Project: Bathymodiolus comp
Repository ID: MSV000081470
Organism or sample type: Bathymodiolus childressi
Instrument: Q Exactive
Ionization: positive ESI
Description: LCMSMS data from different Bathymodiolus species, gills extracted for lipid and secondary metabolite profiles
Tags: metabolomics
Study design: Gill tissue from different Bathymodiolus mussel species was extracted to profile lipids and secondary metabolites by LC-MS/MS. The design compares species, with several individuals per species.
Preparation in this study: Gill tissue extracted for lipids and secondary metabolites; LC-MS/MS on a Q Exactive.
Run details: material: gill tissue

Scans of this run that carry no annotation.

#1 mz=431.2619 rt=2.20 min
<productMz>66.961 66.965 86.097 91.058 98.985 104.107 119.086 127.033 184.073 198.088 208.953 361.025 431.262</productMz>
<h>3.76 4.03 1.94 3.84 33.54 3.44 2.07 5.54 46.41 2.37 2.18 2.29 100.00</h>

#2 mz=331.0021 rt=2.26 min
<productMz>98.985 174.992 176.989 210.185 258.877 268.263 269.267 302.867</productMz>
<h>100.00 4.68 7.78 7.90 4.11 5.70 35.82 5.17</h>

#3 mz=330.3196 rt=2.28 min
<productMz>98.985 174.992 176.989 210.185 258.877 268.263 269.267 302.867</productMz>
<h>100.00 5.01 7.48 5.14 4.11 74.71 46.78 5.58</h>

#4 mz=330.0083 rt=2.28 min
<productMz>98.985 174.992 268.263 269.267</productMz>
<h>76.22 5.08 100.00 20.42</h>

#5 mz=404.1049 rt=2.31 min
<productMz>66.951 98.985 127.032 128.035 129.028 156.059 158.055 168.077 169.080 170.093 184.073 201.056 202.065 203.053 203.070 204.059 236.032 404.105</productMz>
<h>4.35 7.76 57.18 5.59 42.85 5.64 4.93 100.00 17.55 14.20 7.00 12.61 24.98 7.66 5.51 17.94 21.86 20.98</h>

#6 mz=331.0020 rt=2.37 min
<productMz>98.985 174.992 176.989 210.185 258.877 268.264 269.267 270.269 302.867</productMz>
<h>100.00 4.87 7.42 8.55 6.46 6.19 43.60 4.95 5.66</h>

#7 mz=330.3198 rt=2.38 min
<productMz>98.985 174.992 176.989 210.185 258.877 268.263 269.267 302.867</productMz>
<h>100.00 5.22 7.17 4.88 4.80 85.40 48.58 5.43</h>

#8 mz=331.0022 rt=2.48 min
<productMz>98.985 174.992 176.989 210.185 258.877 268.264 269.267 302.867</productMz>
<h>100.00 5.30 8.61 7.05 5.54 6.17 43.36 6.47</h>

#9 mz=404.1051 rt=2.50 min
<productMz>98.985 127.033 128.037 129.028 156.059 168.077 169.081 170.081 170.094 184.074 201.056 202.064 203.050 203.067 204.059 236.032 237.035 404.104</productMz>
<h>7.24 58.98 5.72 47.71 5.62 100.00 20.01 4.87 12.68 5.20 12.98 26.03 8.87 5.43 19.40 19.84 5.05 22.72</h>

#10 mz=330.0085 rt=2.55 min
<productMz>98.985 174.992 176.989 268.263 269.267</productMz>
<h>77.73 5.87 4.26 100.00 19.51</h>

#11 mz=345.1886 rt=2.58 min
<productMz>86.097 122.072 184.074 255.157 265.994 266.247 283.247 284.005 284.258 285.262 345.188</productMz>
<h>4.05 4.55 4.59 6.35 20.65 7.70 7.80 5.79 100.00 5.24 85.94</h>

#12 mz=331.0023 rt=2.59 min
<productMz>98.985 174.992 176.989 210.185 258.877 268.264 269.267 270.270 302.867</productMz>
<h>100.00 5.13 8.24 6.42 4.58 6.80 43.63 4.61 5.74</h>

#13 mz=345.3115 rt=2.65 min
<productMz>86.097 104.107 210.056 265.994 266.249 283.246 284.005 284.258 285.261 287.146 318.034 345.311</productMz>
<h>5.51 4.34 5.18 18.42 6.82 5.47 6.20 100.00 6.68 4.97 5.54 4.98</h>

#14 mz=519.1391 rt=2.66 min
<productMz>73.047 84.081 91.058 104.107 149.045 167.055 184.073 239.095 281.050 299.061 300.063 344.976 359.027</productMz>
<h>5.12 4.35 30.42 4.72 12.37 54.30 17.03 4.47 10.95 100.00 11.55 22.58 11.64</h>

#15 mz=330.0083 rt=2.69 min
<productMz>98.985 174.992 268.263 269.267</productMz>
<h>73.00 4.90 100.00 19.98</h>

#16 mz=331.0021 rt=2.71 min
<productMz>98.985 174.992 176.989 210.185 258.877 268.263 269.267 270.270 302.867</productMz>
<h>100.00 4.50 8.62 4.97 4.41 6.06 42.52 4.48 5.52</h>

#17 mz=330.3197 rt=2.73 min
<productMz>98.985 174.992 176.989 258.877 268.263 269.267 302.867</productMz>
<h>100.00 4.79 8.50 5.85 73.63 52.73 7.57</h>

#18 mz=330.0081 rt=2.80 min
<productMz>98.985 174.992 268.263 269.267</productMz>
<h>77.54 5.35 100.00 21.24</h>

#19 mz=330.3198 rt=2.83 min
<productMz>98.985 174.992 176.989 258.877 268.263 269.267 302.867</productMz>
<h>100.00 5.02 7.53 5.73 92.14 54.25 5.79</h>

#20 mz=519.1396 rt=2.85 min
<productMz>91.058 104.108 149.045 167.056 184.074 239.095 281.052 299.062 300.062 344.975 359.029</productMz>
<h>22.97 4.47 14.62 36.35 12.88 10.58 10.46 100.00 12.60 26.78 5.44</h>

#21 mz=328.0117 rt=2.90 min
<productMz>98.985 174.992 268.263</productMz>
<h>100.00 11.27 20.47</h>

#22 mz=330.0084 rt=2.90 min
<productMz>98.985 174.992 268.263 269.267</productMz>
<h>67.09 4.90 100.00 20.81</h>

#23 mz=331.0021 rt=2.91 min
<productMz>98.985 174.992 176.989 258.877 268.264 269.267 270.270 302.867</productMz>
<h>100.00 4.55 8.41 6.81 6.83 48.66 5.18 7.64</h>

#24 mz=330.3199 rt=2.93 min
<productMz>98.985 174.992 176.989 258.877 268.263 269.267 302.867</productMz>
<h>100.00 5.49 8.18 5.84 75.44 58.50 7.26</h>

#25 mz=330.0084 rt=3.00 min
<productMz>98.985 174.992 268.263 269.267</productMz>
<h>77.49 5.55 100.00 20.32</h>

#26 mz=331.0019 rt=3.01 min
<productMz>98.985 174.992 176.989 258.877 268.263 269.267 270.270 302.867</productMz>
<h>100.00 5.08 9.06 5.73 7.45 46.38 4.59 6.65</h>

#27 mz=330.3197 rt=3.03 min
<productMz>98.985 174.992 176.989 258.877 268.263 269.267 302.867</productMz>
<h>96.78 4.72 8.00 5.05 100.00 56.54 7.76</h>

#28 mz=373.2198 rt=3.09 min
<productMz>66.894 66.898 73.048 84.082 91.058 92.057 93.055 127.032 184.073 246.869 278.865 285.009 286.012 287.006 301.060 305.017 357.069 373.220</productMz>
<h>1.04 4.43 4.26 0.78 18.32 0.78 4.02 1.12 2.20 0.83 0.82 2.70 1.14 10.83 1.04 0.85 2.21 100.00</h>

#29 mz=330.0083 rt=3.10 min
<productMz>98.985 174.992 268.263 269.267</productMz>
<h>65.72 4.33 100.00 20.24</h>

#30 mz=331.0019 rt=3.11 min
<productMz>98.985 174.992 176.989 258.877 268.263 269.267 270.270 302.867</productMz>
<h>100.00 4.74 7.63 6.44 7.96 58.63 6.25 7.00</h>

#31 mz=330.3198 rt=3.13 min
<productMz>98.985 174.992 176.989 258.877 268.263 269.267 302.867</productMz>
<h>100.00 5.04 7.78 5.02 98.24 56.10 7.49</h>

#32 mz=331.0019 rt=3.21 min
<productMz>98.985 174.992 176.989 258.877 268.263 269.267 270.270 302.867</productMz>
<h>100.00 4.64 8.26 5.51 7.34 50.78 4.57 6.90</h>

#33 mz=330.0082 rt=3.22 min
<productMz>98.985 174.992 268.263 269.267</productMz>
<h>74.51 5.20 100.00 20.80</h>

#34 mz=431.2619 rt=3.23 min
<productMz>75.000 91.058 98.985 104.108 127.033 184.074 208.953 361.027 431.262</productMz>
<h>4.99 6.92 46.66 2.26 2.57 12.02 4.86 2.86 100.00</h>

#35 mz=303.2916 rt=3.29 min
<productMz>184.073 240.232 241.236 242.239 259.859</productMz>
<h>4.81 18.13 100.00 19.07 8.05</h>

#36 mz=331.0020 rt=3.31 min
<productMz>98.985 174.992 176.989 258.877 268.263 269.267 270.270 302.867</productMz>
<h>100.00 4.82 8.52 7.96 9.27 66.21 6.05 8.83</h>

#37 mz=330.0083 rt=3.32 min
<productMz>98.985 268.263 269.267</productMz>
<h>46.39 100.00 21.41</h>

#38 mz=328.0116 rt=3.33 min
<productMz>98.985 174.992 268.263</productMz>
<h>100.00 11.30 30.66</h>

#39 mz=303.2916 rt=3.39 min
<productMz>184.073 240.232 241.235 242.239 259.859</productMz>
<h>4.50 16.96 100.00 19.23 6.62</h>

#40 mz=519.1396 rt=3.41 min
<productMz>73.047 91.058 104.107 149.045 167.056 184.073 239.096 281.051 299.062 300.063 344.976 359.028</productMz>
<h>4.35 23.49 4.80 11.65 38.38 9.16 9.71 11.47 100.00 9.33 23.90 12.96</h>

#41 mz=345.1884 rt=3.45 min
<productMz>86.097 89.060 255.157 265.994 266.247 283.245 284.258 285.262 287.147 345.188</productMz>
<h>5.33 4.35 5.13 12.37 9.66 7.13 100.00 6.45 4.20 79.83</h>

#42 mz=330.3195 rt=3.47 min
<productMz>98.985 174.992 176.989 258.877 268.263 269.267 302.867</productMz>
<h>76.46 4.59 5.92 6.19 100.00 64.36 6.59</h>

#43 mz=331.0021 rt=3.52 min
<productMz>98.985 174.992 176.989 258.877 268.263 269.267 270.270 302.867</productMz>
<h>100.00 4.77 7.85 7.13 9.56 65.05 7.10 7.70</h>

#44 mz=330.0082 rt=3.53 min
<productMz>98.985 268.263 269.267</productMz>
<h>46.07 100.00 19.96</h>

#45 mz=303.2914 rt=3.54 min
<productMz>184.073 240.232 241.236 242.239 259.859</productMz>
<h>4.30 18.26 100.00 19.43 6.62</h>

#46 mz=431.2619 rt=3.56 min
<productMz>75.000 86.097 91.058 98.985 104.107 127.032 184.074 208.953 210.950 344.978 361.030 431.262</productMz>
<h>1.84 1.23 3.06 26.00 1.31 1.20 7.86 4.44 1.30 1.23 1.35 100.00</h>

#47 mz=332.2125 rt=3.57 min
<productMz>98.985 176.989 210.056 210.185 225.987 228.067 259.877 260.874 269.266 270.270 286.854 304.864 332.213</productMz>
<h>100.00 10.27 20.34 4.82 4.43 13.05 4.66 12.42 6.56 29.85 4.47 13.51 99.78</h>

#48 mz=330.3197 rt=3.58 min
<productMz>98.985 174.992 176.989 258.877 268.263 269.267 302.867</productMz>
<h>100.00 4.97 8.08 4.95 99.07 62.65 6.14</h>

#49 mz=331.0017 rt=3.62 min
<productMz>98.985 174.992 176.989 258.877 268.263 269.267 270.270 302.866</productMz>
<h>100.00 5.34 8.52 5.00 7.32 56.05 6.34 5.60</h>

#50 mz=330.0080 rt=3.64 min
<productMz>98.985 268.263 269.267</productMz>
<h>54.25 100.00 21.19</h>

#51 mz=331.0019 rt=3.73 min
<productMz>98.985 174.992 176.989 258.877 268.263 269.267 270.270 302.867</productMz>
<h>100.00 4.71 9.11 5.03 9.16 59.62 6.40 5.88</h>

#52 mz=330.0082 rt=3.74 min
<productMz>98.985 268.263 269.267</productMz>
<h>53.32 100.00 20.19</h>

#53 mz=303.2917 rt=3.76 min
<productMz>240.232 241.235 242.239 259.859</productMz>
<h>17.72 100.00 18.97 6.03</h>

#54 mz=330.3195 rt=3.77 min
<productMz>98.985 174.992 176.989 258.877 268.263 269.267 302.867</productMz>
<h>96.00 5.08 6.85 5.63 100.00 78.52 6.97</h>

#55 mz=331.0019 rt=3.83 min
<productMz>98.985 174.992 176.989 258.877 268.263 269.267 270.269 302.867</productMz>
<h>100.00 5.15 8.43 6.69 9.97 73.51 7.45 8.97</h>

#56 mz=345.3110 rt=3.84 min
<productMz>98.984 255.156 265.994 266.247 283.246 284.258 285.261 318.034</productMz>
<h>4.14 5.02 11.67 9.19 4.49 100.00 6.74 4.76</h>

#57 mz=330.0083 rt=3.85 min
<productMz>98.985 268.263 269.267</productMz>
<h>52.54 100.00 20.81</h>

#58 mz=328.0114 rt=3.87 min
<productMz>98.985 174.992 268.263</productMz>
<h>100.00 11.49 25.46</h>

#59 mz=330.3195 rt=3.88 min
<productMz>98.985 176.989 258.877 268.263 269.267 302.867</productMz>
<h>72.95 5.66 4.75 100.00 57.57 5.33</h>

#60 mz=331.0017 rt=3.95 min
<productMz>98.985 174.992 176.989 258.877 268.263 269.267 270.269 302.867</productMz>
<h>100.00 4.33 7.93 7.71 12.08 79.30 8.21 8.74</h>

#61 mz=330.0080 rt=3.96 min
<productMz>98.985 268.263 269.267</productMz>
<h>44.56 100.00 20.34</h>

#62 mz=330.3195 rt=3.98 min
<productMz>98.985 174.992 176.989 258.877 268.263 269.267 302.867</productMz>
<h>86.82 4.58 5.97 5.60 100.00 76.95 5.86</h>

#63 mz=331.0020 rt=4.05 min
<productMz>98.985 174.992 176.989 258.877 268.264 269.267 270.270 302.867</productMz>
<h>100.00 4.67 8.61 6.60 11.68 76.86 8.37 8.31</h>

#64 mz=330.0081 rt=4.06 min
<productMz>98.985 268.263 269.267</productMz>
<h>47.88 100.00 20.25</h>

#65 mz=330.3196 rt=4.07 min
<productMz>98.985 174.992 176.989 258.877 268.263 269.267 302.867</productMz>
<h>82.57 5.00 6.43 4.45 100.00 72.31 5.11</h>

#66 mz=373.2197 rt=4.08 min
<productMz>73.047 91.058 92.057 93.055 184.073 264.879 270.975 285.011 286.010 287.007 301.059 305.017 357.068 373.220</productMz>
<h>6.04 21.80 1.14 3.66 0.96 1.14 1.50 3.06 3.19 14.84 1.17 1.30 4.14 100.00</h>

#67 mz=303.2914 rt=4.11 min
<productMz>240.232 241.235 242.239 259.859 262.874</productMz>
<h>19.14 100.00 21.20 6.81 4.26</h>

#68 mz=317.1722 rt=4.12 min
<productMz>124.112 163.109 178.867 202.108 240.867 255.251 256.227 257.230 258.877 271.028 284.856 288.843 299.162 302.867 303.868</productMz>
<h>5.73 8.14 7.43 9.41 7.69 6.79 100.00 8.91 75.78 20.19 16.10 25.39 8.64 67.24 6.77</h>

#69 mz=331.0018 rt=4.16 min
<productMz>98.984 174.992 176.989 258.877 268.263 269.266 270.270 302.867</productMz>
<h>100.00 5.09 8.09 5.98 11.45 77.20 8.99 6.48</h>

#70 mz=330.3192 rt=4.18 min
<productMz>98.985 176.989 268.263 269.267 302.867</productMz>
<h>54.88 4.48 100.00 60.79 4.22</h>

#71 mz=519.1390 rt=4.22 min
<productMz>73.047 91.058 149.045 167.055 184.074 239.095 281.050 299.062 300.062 344.977 359.030</productMz>
<h>8.29 23.05 14.10 43.24 5.79 10.38 10.11 100.00 9.97 30.40 9.03</h>

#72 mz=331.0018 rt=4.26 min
<productMz>98.985 174.992 176.989 258.877 268.263 269.267 270.270 302.867</productMz>
<h>100.00 4.63 8.75 7.11 15.05 96.22 10.66 8.77</h>

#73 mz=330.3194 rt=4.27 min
<productMz>98.985 176.989 268.263 269.267 302.866</productMz>
<h>51.51 4.18 100.00 58.50 4.29</h>

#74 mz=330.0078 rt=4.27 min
<productMz>98.985 268.263 269.266</productMz>
<h>34.23 100.00 21.12</h>
